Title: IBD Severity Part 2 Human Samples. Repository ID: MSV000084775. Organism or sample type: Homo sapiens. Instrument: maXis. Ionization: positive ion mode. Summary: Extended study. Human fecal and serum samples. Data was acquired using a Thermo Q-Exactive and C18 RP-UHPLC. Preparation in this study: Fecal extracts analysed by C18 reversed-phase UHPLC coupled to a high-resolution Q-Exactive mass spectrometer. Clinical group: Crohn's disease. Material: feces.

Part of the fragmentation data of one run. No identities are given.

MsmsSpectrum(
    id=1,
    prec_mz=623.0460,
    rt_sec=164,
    msms=[(331.9558, 9), (333.9482, 4), (351.9629, 9), (353.9574, 4), (393.9698, 15), (413.9763, 11), (415.9734, 11), (455.9884, 16), (457.9818, 6), (475.9929, 19), (477.9901, 31), (478.9858, 6), (540.0067, 100), (541.0048, 9), (558.0162, 27), (559.0210, 4)]
)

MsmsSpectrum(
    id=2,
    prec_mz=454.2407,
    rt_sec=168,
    msms=[(70.0648, 26), (84.0446, 46), (86.0616, 14), (101.0714, 45), (102.0532, 6), (114.0555, 36), (116.0709, 38), (129.1042, 6), (181.0987, 16), (195.0744, 5), (208.1087, 7), (209.0906, 8), (210.1007, 5), (213.1245, 100), (214.1260, 16), (239.0810, 6), (276.1317, 6), (322.3718, 5), (359.8763, 6), (373.1811, 5)]
)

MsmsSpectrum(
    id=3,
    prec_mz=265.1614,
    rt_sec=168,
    msms=[(61.0126, 5), (70.0665, 9), (84.0809, 5), (84.9620, 4), (91.0565, 7), (93.0700, 4), (103.0549, 44), (120.0814, 100), (121.0863, 18), (121.9914, 7), (158.9288, 4), (169.1306, 4), (187.0470, 4), (211.0423, 4), (225.0496, 3), (228.0068, 3), (234.9562, 5), (239.0259, 4), (257.0402, 4)]
)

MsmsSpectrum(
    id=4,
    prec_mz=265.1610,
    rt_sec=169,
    msms=[(61.0104, 5), (70.0649, 6), (77.0391, 4), (91.0574, 11), (93.0725, 11), (103.0550, 36), (104.0565, 5), (112.1102, 4), (120.0812, 100), (121.0862, 13), (122.0858, 5), (230.9326, 3), (246.2265, 3)]
)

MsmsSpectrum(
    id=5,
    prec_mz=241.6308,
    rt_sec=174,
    msms=[(84.0819, 26), (122.0573, 10), (130.0657, 100), (132.0813, 7), (133.0521, 13), (134.0609, 27), (136.0753, 5), (140.0737, 9), (147.1192, 8), (150.0549, 21), (151.0527, 7), (152.0723, 24), (157.0771, 11), (159.0903, 6), (169.0805, 6), (176.9811, 9), (179.0838, 18), (206.0956, 6), (207.0725, 6), (230.9326, 9), (231.0995, 6)]
)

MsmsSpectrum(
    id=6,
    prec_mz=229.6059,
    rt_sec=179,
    msms=[(84.0807, 44), (98.0605, 60), (126.0517, 29), (129.0570, 29), (136.0760, 20), (143.0545, 41), (150.0538, 22), (156.0748, 20), (157.0797, 30), (158.0706, 22), (164.0691, 19), (164.0913, 25), (165.0804, 37), (188.0704, 61), (189.0791, 38), (190.0863, 20), (201.0779, 41), (214.0774, 33), (215.0582, 55), (216.0667, 28), (217.0724, 24), (221.0871, 100)]
)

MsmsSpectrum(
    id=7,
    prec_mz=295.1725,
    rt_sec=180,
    msms=[(84.9589, 4), (86.0965, 5), (91.0541, 52), (92.0588, 10), (118.0651, 4), (119.0495, 36), (120.0532, 6), (121.0668, 5), (136.0757, 100), (137.0761, 7), (158.9283, 5)]
)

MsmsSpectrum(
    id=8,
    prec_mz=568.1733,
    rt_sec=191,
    msms=[(154.0486, 17), (247.1155, 4), (300.1238, 6), (382.1316, 8), (383.0841, 6), (398.1110, 8), (410.1194, 5), (425.1720, 5), (426.1165, 22), (427.1276, 5), (447.9188, 4), (453.1641, 11), (471.1793, 100), (472.1806, 23), (551.1324, 67), (552.1387, 24), (553.1390, 18)]
)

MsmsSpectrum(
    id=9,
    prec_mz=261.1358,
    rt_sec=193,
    msms=[(74.9311, 47), (76.9299, 6), (81.0340, 21), (83.0152, 5), (97.0290, 12), (98.9759, 54), (109.0273, 16), (110.0363, 12), (110.9760, 100), (116.9879, 8), (128.9846, 49), (132.9813, 8), (146.9529, 11), (146.9965, 43), (149.0160, 6), (165.0086, 9), (170.9496, 6), (218.9717, 8)]
)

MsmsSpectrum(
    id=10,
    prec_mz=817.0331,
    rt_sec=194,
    msms=[(198.9913, 3), (221.0191, 3), (238.9840, 5), (240.9825, 4), (317.0050, 2), (317.9977, 4), (325.9868, 2), (326.9791, 2), (327.9854, 3), (328.9952, 3), (416.4987, 2), (416.9981, 3), (417.9962, 4), (419.0031, 100), (420.0085, 12), (421.0013, 96), (422.0049, 12), (422.9975, 28)]
)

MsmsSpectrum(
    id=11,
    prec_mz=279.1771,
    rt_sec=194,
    msms=[(65.0392, 9), (80.0509, 7), (84.9598, 9), (91.0551, 7), (92.0497, 28), (93.0703, 8), (98.9773, 4), (103.0546, 22), (108.0445, 40), (110.0578, 4), (110.9739, 4), (120.0804, 100), (123.0454, 4), (124.0873, 63), (131.0006, 5), (146.0652, 4), (156.0123, 18), (186.0308, 15), (204.0439, 22), (213.1162, 14)]
)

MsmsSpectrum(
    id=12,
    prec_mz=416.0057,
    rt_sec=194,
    msms=[(85.0286, 29), (97.0298, 16), (109.0321, 18), (121.0039, 17), (127.0408, 32), (145.0089, 26), (158.9941, 26), (163.0157, 20), (171.0021, 16), (200.9894, 15), (201.0086, 45), (218.9737, 39), (219.0148, 27), (221.0189, 70), (236.9822, 16), (238.9856, 100), (245.9786, 16), (254.9435, 16), (290.9962, 34), (308.9988, 29), (326.9671, 23), (328.9714, 19)]
)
